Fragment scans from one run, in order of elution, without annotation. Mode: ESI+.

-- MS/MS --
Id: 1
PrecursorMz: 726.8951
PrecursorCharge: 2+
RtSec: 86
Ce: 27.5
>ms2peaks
1303.7023;28
1259.6677;42
1215.6353;40
1171.6162;30
1127.5845;21
1083.5475;13
933.4497;11
585.2928;19
541.2637;21
497.2352;29
453.2126;24
409.1837;20
365.1571;15
353.0364;10
321.1309;17
277.1064;12
177.1126;22
133.0864;100

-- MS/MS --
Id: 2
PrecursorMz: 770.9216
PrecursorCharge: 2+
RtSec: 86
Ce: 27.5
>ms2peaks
1391.7455;26
1347.7202;41
1303.6923;37
1259.6666;37
1215.6382;22
1171.6222;20
1127.5718;10
629.3121;14
585.2883;20
541.2632;27
497.2381;32
453.2094;25
409.1844;22
365.1579;15
321.1315;10
177.1121;17
133.0864;100
113.0602;10

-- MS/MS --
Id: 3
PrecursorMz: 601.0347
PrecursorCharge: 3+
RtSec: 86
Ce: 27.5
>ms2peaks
980.5544;21
721.1101;22
610.8263;19
583.2539;20
396.9939;26
366.3235;16
351.8649;16
347.7897;19
273.3483;15
177.1129;39
133.0861;100
131.0701;13
125.7399;11

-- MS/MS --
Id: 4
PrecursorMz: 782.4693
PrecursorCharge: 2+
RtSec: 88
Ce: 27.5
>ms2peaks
1526.8199;6
1525.8256;6
331.1762;4
327.2023;5
283.1757;9
239.1496;7
221.1394;4
199.0970;4
195.1228;4
177.1127;32
175.0972;6
155.0708;7
137.0597;5
134.0891;5
133.0864;100
131.0707;6
113.0596;6
111.0445;7

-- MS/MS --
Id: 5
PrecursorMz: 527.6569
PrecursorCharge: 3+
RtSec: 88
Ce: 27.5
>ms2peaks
1458.2485;82
860.6074;88
808.7006;66
802.3217;74
381.0263;100
327.2371;57
323.6189;52
316.3705;50
256.0728;52
242.2026;54
190.6796;50
189.8545;48
144.0246;40
142.9848;41

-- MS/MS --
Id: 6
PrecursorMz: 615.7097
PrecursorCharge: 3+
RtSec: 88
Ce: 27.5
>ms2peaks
1746.4501;20
1008.8196;20
607.0509;18
574.1879;21
552.8177;17
375.1503;19
276.3494;14
259.2941;14
239.1497;15
181.2616;13
177.1126;33
141.8307;11
138.1160;10
133.0862;100
131.0693;13

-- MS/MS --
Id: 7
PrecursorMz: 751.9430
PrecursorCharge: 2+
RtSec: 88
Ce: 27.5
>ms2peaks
1465.8328;28
1464.8224;33
1463.8284;8
331.1764;4
327.2019;5
283.1762;5
239.1495;6
199.0971;4
195.1236;6
177.1126;27
175.0971;4
155.0707;9
137.0601;6
134.0899;5
133.0864;100
131.0707;8
113.0601;7
111.0447;6

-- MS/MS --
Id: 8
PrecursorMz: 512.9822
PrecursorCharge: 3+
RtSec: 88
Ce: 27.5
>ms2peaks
777.9305;15
464.8639;13
340.2816;12
333.7363;14
184.0740;100

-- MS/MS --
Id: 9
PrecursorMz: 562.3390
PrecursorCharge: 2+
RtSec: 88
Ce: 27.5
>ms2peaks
842.9106;40
740.4817;40
138.9557;31
133.0868;40
100.1317;36
91.9494;100
90.7817;35
89.0601;83
87.0446;69

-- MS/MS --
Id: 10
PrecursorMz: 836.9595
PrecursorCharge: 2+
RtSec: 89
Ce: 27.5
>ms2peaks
1523.8274;33
1479.7936;35
1435.7716;37
1391.7429;26
1347.7101;46
689.7811;21
680.9017;21
629.3181;37
585.2952;35
541.2648;36
535.5750;21
497.2392;24
453.2117;34
409.1871;26
214.0722;14
177.1123;19
170.6934;13
133.0867;100

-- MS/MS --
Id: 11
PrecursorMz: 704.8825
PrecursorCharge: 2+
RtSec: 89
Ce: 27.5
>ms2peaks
1259.6450;35
1215.6189;25
1171.5995;29
1127.5720;27
1083.5552;16
541.2644;15
497.2365;32
453.2117;19
444.7342;13
412.9687;24
409.1852;22
365.1600;12
353.0359;15
321.1332;11
315.0812;33
205.9474;11
177.1130;21
133.0864;100

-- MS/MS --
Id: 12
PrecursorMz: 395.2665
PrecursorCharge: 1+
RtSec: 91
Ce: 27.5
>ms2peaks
378.2452;100
354.0345;33
219.1746;95
123.0189;19
91.9552;36
91.9489;66
78.1083;13
52.9290;12

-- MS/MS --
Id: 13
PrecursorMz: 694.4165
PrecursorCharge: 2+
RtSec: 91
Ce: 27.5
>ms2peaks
1304.0991;5
1092.2999;5
778.5300;5
403.0064;6
359.0422;23
338.8233;5
337.0630;9
287.1508;6
239.1485;7
202.5612;5
177.1134;21
155.0707;7
134.0900;16
133.0864;100
131.0711;8
113.0597;5
111.0445;7
98.5824;4

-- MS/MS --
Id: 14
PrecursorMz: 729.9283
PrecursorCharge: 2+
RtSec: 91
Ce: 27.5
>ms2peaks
1420.8060;17
1419.7737;11
1413.4489;4
929.2256;4
331.1759;5
327.2027;6
283.1770;7
243.1232;5
195.1228;5
177.1127;21
175.0978;4
155.0712;6
137.0608;5
133.0864;100
131.0707;6
117.0920;4
113.0602;6
111.0446;9

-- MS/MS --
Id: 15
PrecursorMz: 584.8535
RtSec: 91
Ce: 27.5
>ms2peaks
300.7131;39
168.0079;36
133.0869;50
102.0810;33
91.9544;74
91.9484;94
89.0601;100
87.0445;31
58.8994;28

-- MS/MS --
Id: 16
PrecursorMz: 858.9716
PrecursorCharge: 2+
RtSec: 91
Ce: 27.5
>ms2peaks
649.9077;51
643.6783;44
331.5029;31
330.4911;32
301.7837;31
219.8861;30
183.8024;25
158.2289;23
154.9630;26
138.5652;23
133.0857;100

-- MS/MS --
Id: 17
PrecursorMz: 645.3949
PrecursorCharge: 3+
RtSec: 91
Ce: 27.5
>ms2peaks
1594.5897;6
1376.1431;8
1201.9146;6
505.2970;5
407.9108;4
353.0276;100
290.8402;5
244.8262;4
155.4012;3
151.0378;3
133.0859;13

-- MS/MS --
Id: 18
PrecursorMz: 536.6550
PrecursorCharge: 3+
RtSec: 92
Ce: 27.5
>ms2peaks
1194.4509;21
518.3269;24
319.7769;13
184.0739;100
183.1707;12
181.6294;13
168.5919;13
153.1058;13

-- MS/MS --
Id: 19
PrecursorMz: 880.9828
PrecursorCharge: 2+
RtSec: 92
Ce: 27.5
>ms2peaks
1618.9697;58
495.6322;43
442.0945;47
177.1121;28
169.4445;28
133.0856;100
122.1857;25

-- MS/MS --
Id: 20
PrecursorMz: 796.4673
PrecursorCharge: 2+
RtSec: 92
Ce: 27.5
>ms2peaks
1553.8971;23
1552.8743;25
1123.3260;14
1085.8945;15
638.7692;13
303.0757;10
253.8405;10
253.3675;11
177.1120;20
133.0863;100
121.0774;7
116.8104;7
116.0505;8

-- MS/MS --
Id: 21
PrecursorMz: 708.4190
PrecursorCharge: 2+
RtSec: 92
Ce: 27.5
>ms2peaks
781.4399;4
306.9147;3
283.1763;8
221.1391;4
195.1235;8
181.5565;4
177.1124;23
155.0706;8
137.0608;6
134.0900;8
133.0864;100
131.0705;7
113.0602;6
111.0445;12
103.4337;3
99.4336;3

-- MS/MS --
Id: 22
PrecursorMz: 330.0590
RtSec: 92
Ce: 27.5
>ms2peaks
330.0629;100
288.0516;28
201.0203;34
199.0041;13
152.0326;18
140.8738;8
91.9551;17
91.9492;19

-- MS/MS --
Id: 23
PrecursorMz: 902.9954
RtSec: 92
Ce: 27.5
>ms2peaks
733.2307;29
133.0867;45
91.9500;100
89.0603;68

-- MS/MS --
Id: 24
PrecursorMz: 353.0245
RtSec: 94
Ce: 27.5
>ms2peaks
309.0380;85
295.0302;50
225.1107;92
223.1314;100

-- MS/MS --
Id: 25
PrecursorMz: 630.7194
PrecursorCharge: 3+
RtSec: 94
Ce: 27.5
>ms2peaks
1308.8987;100
457.5268;89
177.1124;56
133.0977;47
133.0862;90

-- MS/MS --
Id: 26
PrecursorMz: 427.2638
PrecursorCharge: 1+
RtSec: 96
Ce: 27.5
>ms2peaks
427.2682;100
427.1468;1

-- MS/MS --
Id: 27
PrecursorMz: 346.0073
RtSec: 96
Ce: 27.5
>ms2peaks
302.0310;56
242.2640;26
91.9498;100

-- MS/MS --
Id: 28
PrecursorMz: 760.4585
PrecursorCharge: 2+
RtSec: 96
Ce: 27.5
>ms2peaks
603.1540;7
429.6494;6
328.9241;7
283.1737;8
243.1249;6
239.1514;8
228.5604;6
189.3006;7
187.9880;6
177.1124;33
133.0864;100
131.0710;8
113.0605;12
111.0445;14

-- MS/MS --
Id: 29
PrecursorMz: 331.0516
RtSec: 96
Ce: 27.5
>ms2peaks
331.0484;57
328.0807;16
310.0719;15
305.0664;37
289.0620;16
287.0565;100
286.1550;11
269.0461;41
266.0817;16
243.0661;82
225.0559;54
217.0874;12
199.0760;16
91.9540;34
91.9479;20

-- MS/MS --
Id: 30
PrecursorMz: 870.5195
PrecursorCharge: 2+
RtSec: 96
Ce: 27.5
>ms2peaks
780.5153;33
769.8401;30
681.7573;32
419.3061;28
245.6078;22
177.1123;54
133.0860;100

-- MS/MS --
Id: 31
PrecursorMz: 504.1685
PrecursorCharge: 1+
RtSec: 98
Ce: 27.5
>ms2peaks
504.1726;12
298.1217;5
267.0805;100
238.1003;7
219.1136;1
207.0575;4
203.1185;10
179.0630;6
175.0872;5
161.0717;1
146.0605;72
125.0157;8
120.0810;2
91.9525;2
67.0547;1

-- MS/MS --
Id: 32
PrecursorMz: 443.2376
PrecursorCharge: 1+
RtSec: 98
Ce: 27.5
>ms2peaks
443.2417;100
121.0828;11
56.9728;10
51.0398;8
51.0371;8

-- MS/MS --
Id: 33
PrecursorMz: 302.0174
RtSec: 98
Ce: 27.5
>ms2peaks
270.1245;89
261.1469;14
261.0168;1
243.0078;2
229.9986;2
227.1185;100
217.0278;4
186.0454;3
172.0298;2
158.0604;7
136.8335;1
114.9354;1
112.0999;16
91.9536;3
91.9486;1
70.0654;2
63.8871;1

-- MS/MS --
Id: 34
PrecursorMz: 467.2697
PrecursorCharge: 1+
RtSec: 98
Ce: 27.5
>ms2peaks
467.2741;100
281.7548;3
246.1095;3
229.8049;3
166.9259;2
91.9509;4
57.0704;2
51.9189;5

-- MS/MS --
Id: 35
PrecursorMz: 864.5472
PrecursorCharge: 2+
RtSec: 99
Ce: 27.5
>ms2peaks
684.6558;29
428.8545;34
392.9777;25
384.2503;26
331.1858;25
272.2964;27
191.3879;20
177.1125;27
143.3400;19
133.0859;100

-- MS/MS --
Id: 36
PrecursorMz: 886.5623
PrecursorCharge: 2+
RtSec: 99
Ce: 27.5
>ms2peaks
1769.0228;44
1179.6715;40
1052.8245;37
666.1795;35
642.0118;34
558.9329;33
511.9921;30
353.2204;32
261.4392;27
192.9902;24
155.0146;20
153.5246;21
133.4753;18
133.0856;100

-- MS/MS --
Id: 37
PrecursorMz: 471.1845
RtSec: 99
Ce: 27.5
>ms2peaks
290.3567;2
253.1020;21
252.0927;5
237.1053;2
235.0906;37
219.1971;3
219.1751;100
203.1193;3
189.9544;2
178.8854;2
167.0506;2
161.0721;3
153.8406;2
146.0609;3
120.0811;9
100.0404;2
91.9501;4

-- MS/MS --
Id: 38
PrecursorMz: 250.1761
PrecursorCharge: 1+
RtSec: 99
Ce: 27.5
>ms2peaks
250.1785;100
241.7292;2
209.0553;4
79.0447;2
56.9818;1

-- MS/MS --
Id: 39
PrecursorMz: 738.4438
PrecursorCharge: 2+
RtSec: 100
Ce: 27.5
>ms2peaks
1398.5295;11
1114.4397;11
901.2159;9
509.4709;9
431.1069;9
270.6360;7
228.1272;8
190.7856;7
177.1127;29
174.4659;8
135.1021;8
133.0864;100
131.0710;8
113.0600;9
111.0447;9

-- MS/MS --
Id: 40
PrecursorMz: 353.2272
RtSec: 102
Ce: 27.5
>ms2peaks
353.3220;1
353.2309;100
353.0333;4

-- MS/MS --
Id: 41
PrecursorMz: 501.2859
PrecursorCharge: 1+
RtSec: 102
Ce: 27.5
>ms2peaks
501.2908;100
354.3228;9
336.1679;9
283.1224;54
265.1144;12
246.2729;7
219.1750;93
139.0988;14
122.0717;12
112.9817;7
91.9507;12
58.9666;7
57.9080;6

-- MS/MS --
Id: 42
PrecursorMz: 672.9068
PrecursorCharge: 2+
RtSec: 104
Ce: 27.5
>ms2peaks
1247.3287;10
921.3895;11
381.0262;48
337.0626;100
315.0822;36
214.0893;10
201.1651;11
173.6919;10
164.2485;9
145.7287;9
133.0871;24
127.7919;7
101.0222;9
100.7903;9

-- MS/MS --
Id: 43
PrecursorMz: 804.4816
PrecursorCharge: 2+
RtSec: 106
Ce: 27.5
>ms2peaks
1234.5070;37
389.0464;27
346.7014;25
258.3932;24
254.1278;25
246.5712;24
243.0413;26
237.5144;22
177.1123;22
137.0020;19
133.0858;100
112.2908;17

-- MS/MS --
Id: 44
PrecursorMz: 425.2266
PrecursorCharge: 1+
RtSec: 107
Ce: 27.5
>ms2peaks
425.2324;100
244.1634;17
173.9338;17
126.8926;19
91.9527;56
76.9820;15

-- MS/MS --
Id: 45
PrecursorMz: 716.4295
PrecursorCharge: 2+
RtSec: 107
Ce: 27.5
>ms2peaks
778.4052;31
612.1442;23
303.9385;29
274.8438;24
253.4697;23
233.5864;24
217.1437;26
198.8869;22
197.5236;21
190.6859;21
177.1129;46
133.0864;100
108.6991;22
104.1258;21

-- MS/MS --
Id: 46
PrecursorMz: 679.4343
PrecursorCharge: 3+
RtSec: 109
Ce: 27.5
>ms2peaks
1155.8656;3
1147.7478;3
679.4410;100
659.6207;2

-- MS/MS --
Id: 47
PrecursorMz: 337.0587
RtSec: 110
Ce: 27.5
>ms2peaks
337.0629;100
279.0578;12
247.0676;7
233.8818;2
233.0520;4
224.2491;2
221.0879;6
217.0564;4
204.0252;23
203.0771;9
178.0102;4
175.0462;4
146.0194;2
138.0535;4
132.0040;4
91.9500;2
68.9158;1

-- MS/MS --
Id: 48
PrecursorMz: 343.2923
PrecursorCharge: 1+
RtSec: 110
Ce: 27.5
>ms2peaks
240.2325;100
206.3821;8
160.5194;6
151.6489;7
136.3993;7
123.8040;7
91.9528;14
64.2713;7
61.0699;7
56.3163;6

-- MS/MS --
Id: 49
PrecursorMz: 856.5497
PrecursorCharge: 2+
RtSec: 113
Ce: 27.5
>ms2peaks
886.8931;51
769.6184;43
307.2646;46
177.1128;65
162.6370;25
137.4071;22
137.0595;26
133.0858;100

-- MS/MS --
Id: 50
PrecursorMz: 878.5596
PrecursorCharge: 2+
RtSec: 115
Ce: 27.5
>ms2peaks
1319.8029;51
1241.1400;48
675.1871;33
471.5291;37
407.6310;29
388.2548;28
333.2790;32
274.0350;31
231.3684;25
226.7445;27
141.8806;27
133.0858;100

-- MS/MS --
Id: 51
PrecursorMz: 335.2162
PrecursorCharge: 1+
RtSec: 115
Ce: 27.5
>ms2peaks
335.2202;100
91.9500;1

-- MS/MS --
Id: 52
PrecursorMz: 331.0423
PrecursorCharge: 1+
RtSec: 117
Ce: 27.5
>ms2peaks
329.3285;49
322.0562;46
305.0664;50
299.8970;42
287.0554;96
269.0472;93
268.1580;45
243.0674;99
225.0548;69
132.8426;37
129.1120;40
125.1059;47
116.9812;43
112.9749;42
91.9521;100

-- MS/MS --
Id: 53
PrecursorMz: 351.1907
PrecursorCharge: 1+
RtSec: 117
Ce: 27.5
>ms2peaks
317.6657;37
316.7457;35
307.0252;74
281.8613;34
251.2680;36
246.9714;31
235.0395;76
99.0807;36
91.9517;100

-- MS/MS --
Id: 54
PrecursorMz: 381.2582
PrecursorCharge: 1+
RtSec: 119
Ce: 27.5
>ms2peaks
381.2626;100
337.0357;2
199.9916;3
97.9745;1
91.9528;3
63.9852;1
62.9120;1

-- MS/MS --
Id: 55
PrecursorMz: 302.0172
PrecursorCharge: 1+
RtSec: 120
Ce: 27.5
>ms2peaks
240.1507;17
155.9987;19
132.9454;17
112.0999;100
91.9514;19
70.0656;19

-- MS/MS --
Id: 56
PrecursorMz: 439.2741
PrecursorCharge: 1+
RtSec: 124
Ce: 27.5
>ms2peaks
439.2787;9
221.1113;30
219.1751;100
203.1432;1

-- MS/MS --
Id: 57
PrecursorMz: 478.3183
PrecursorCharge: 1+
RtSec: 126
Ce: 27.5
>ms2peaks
478.3234;100
472.4074;2
276.3186;2
128.9061;2
106.0158;1
91.9537;2

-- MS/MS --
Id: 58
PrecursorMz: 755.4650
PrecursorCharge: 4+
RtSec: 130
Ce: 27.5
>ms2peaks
1770.4937;10
768.2243;9
755.4750;100
421.2033;7
373.2215;7
280.2393;6
274.6805;6
258.2527;6
243.7544;6
233.9642;6

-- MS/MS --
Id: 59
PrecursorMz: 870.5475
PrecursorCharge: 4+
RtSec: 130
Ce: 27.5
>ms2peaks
2437.3428;40
1788.3110;33
1571.1600;34
1427.7148;40
1012.9405;37
929.4796;31
611.1281;27
535.2825;31
415.2552;29
396.9016;27
394.1273;27
309.2797;100
307.2615;34

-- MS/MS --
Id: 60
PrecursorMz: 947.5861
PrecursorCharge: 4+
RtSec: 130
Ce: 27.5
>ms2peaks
3104.0127;100
2180.2388;89
1827.4789;88
1612.6066;82
1294.6445;83
1153.5475;100
510.7272;95
358.5448;66
309.7206;68
307.0574;60

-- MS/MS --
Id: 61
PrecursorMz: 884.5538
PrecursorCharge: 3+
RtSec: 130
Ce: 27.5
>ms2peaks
509.3809;51
440.1130;44
414.9670;43
309.2810;100
307.2651;51
285.1896;31
243.1254;31

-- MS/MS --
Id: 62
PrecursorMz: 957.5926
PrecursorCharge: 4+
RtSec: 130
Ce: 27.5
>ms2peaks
999.1293;100
767.7842;93
307.2653;88
286.4486;75

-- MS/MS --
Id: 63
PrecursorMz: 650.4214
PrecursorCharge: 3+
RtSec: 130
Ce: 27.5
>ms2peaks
1873.3516;100
1255.3833;98
923.2552;78
732.8765;76
536.5094;83
509.1935;92
443.8800;69
439.4065;82
425.1960;70
277.9456;66
226.8723;57
162.8014;57
156.3175;46
139.6278;42
138.4379;42

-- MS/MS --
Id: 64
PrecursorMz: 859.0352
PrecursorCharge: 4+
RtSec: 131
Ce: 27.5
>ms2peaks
2542.3208;79
2526.5613;81
1750.4141;76
841.7941;61
396.8276;59
340.8783;52
309.2809;100
273.9738;47
246.5956;43
235.1495;42

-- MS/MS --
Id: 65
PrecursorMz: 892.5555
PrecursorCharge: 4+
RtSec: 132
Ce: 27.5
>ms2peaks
1859.0010;80
1599.0609;79
1598.6650;94
830.8071;77
529.6318;64
509.2268;99
432.4223;66
403.2804;63
327.2033;72
309.2795;100
307.2639;87

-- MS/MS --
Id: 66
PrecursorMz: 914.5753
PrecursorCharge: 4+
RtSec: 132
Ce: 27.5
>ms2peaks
1459.1211;34
499.6379;28
447.6474;28
371.2276;34
327.2044;30
310.2820;29
309.2797;100
307.2656;48
297.1367;22
283.1758;32
258.1085;29

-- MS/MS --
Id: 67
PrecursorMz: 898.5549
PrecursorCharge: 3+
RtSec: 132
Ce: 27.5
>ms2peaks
2484.3906;100
2228.8391;89
1636.0778;88
1495.9896;77
1374.3439;94
502.2927;62
487.7137;72
394.1034;68
346.4539;73
307.2648;72
276.4512;52
240.0335;51
214.8447;51

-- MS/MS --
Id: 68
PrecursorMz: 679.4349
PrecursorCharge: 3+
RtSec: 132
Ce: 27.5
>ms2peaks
904.5947;6
679.4406;100
344.5002;5
302.5171;4
250.2611;4
209.2125;4
178.4180;4
177.1113;4
143.6928;3

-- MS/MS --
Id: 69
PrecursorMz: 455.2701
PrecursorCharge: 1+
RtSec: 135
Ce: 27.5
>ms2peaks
455.2740;9
237.1064;18
219.1752;100
120.0813;25

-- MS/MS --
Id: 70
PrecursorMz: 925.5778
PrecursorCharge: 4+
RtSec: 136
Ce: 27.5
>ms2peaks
2553.3838;36
2322.0696;40
1553.1029;35
706.9174;28
314.4361;24
309.2796;100
298.5172;23

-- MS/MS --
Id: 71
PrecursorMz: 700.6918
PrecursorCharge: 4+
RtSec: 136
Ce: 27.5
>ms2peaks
2591.5115;90
1863.4977;100
666.5573;77
552.5469;76
496.5781;72
409.8368;77
348.6949;60

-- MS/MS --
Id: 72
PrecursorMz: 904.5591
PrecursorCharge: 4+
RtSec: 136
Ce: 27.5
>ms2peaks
2652.2859;69
1509.9860;59
1313.8494;71
1285.2903;62
1280.3717;70
472.1971;48
309.2816;58
298.2096;41
283.1725;47
281.2509;100
270.1714;40
260.5095;42

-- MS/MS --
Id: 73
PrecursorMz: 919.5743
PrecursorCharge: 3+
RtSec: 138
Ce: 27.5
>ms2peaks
2684.0437;55
1430.4288;48
814.2691;35
791.1903;40
511.2261;43
405.9350;37
402.5267;33
309.2809;68
301.7838;31
281.2477;100
261.3466;28
229.3971;27
205.2543;26
205.1117;25
192.6774;23

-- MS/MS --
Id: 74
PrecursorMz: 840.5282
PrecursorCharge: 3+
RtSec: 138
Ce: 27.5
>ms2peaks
2213.3145;52
468.7891;29
452.7675;33
401.4161;30
309.2794;100
307.2639;71
291.9261;25
287.7514;25
283.1773;34
281.2473;28
259.8465;29
195.1226;25
186.7686;21
177.1124;98
175.0974;26

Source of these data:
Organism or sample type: Mus musculus
Mass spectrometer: Thermo Q Exactive Orbitrap
Material: blood plasma
Treatment: dimethyl fumarate
Medium: high-fat diet
Sample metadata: diet: HFD; sample source: Plasma
Data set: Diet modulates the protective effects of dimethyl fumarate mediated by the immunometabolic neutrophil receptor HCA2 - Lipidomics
